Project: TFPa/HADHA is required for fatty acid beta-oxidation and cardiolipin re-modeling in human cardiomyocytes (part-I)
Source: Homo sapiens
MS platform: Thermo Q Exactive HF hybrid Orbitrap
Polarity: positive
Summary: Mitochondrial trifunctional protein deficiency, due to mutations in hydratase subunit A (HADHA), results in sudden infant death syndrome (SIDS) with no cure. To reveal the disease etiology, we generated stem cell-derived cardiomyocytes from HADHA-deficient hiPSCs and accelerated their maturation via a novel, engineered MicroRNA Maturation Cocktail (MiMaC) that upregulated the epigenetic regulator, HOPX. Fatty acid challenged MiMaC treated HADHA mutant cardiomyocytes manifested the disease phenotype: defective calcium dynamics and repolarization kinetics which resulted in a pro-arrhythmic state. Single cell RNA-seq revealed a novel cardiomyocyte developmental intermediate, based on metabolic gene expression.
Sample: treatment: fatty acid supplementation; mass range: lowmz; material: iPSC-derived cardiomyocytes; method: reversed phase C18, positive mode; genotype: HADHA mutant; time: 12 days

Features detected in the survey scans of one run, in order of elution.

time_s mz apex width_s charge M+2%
662 936.8395 1.1e6 9 - -
662 214.0995 8.5e5 7 - -
662 211.1934 7.5e5 17 - -
662 381.2829 7.0e5 17 - -
662 160.0227 5.6e5 10 - -
662 265.1435 3.5e5 10 - -
662 279.1770 3.4e5 12 - -
662 130.1641 3.2e5 13 - -
662 216.9226 2.9e5 4 - -
662 1090.9720 2.8e5 5 - -
662 1037.8505 2.8e5 3 1 -
663 532.4391 2.3e5 10 - -
663 1032.8949 2.5e6 8 1 36
663 917.7917 6.5e5 3 1 -
663 891.7757 4.8e5 5 - -
664 942.8479 1.6e6 6 - -
664 968.8627 4.8e5 6 1 -
664 944.8539 4.6e5 5 - -
664 857.7575 1.4e6 6 - -
664 983.9214 2.9e5 1 - -
664 135.0837 5.7e5 19 - -
664 447.3467 3.9e5 2 - -
665 943.8505 1.1e6 5 - -
665 129.1022 5.9e5 4 - -
665 214.1486 5.1e5 1 - -
665 164.1362 3.9e5 12 - -
665 214.9539 2.5e5 2 - -
665 219.0474 7.1e5 17 - -
666 963.8581 3.2e5 8 - -
666 219.7002 2.8e6 4 2 -
666 579.5340 1.8e6 4 1 -
666 219.7070 1.7e6 4 2 -
666 219.9509 1.6e6 4 - -
666 937.8969 1.0e6 5 - -
666 951.9043 1.0e6 4 - -
666 219.9578 1.0e6 4 - -
666 920.8599 9.9e5 4 - -
666 935.8826 9.4e5 5 - -
666 213.1964 8.2e5 4 - -
666 919.8431 7.3e5 3 - -
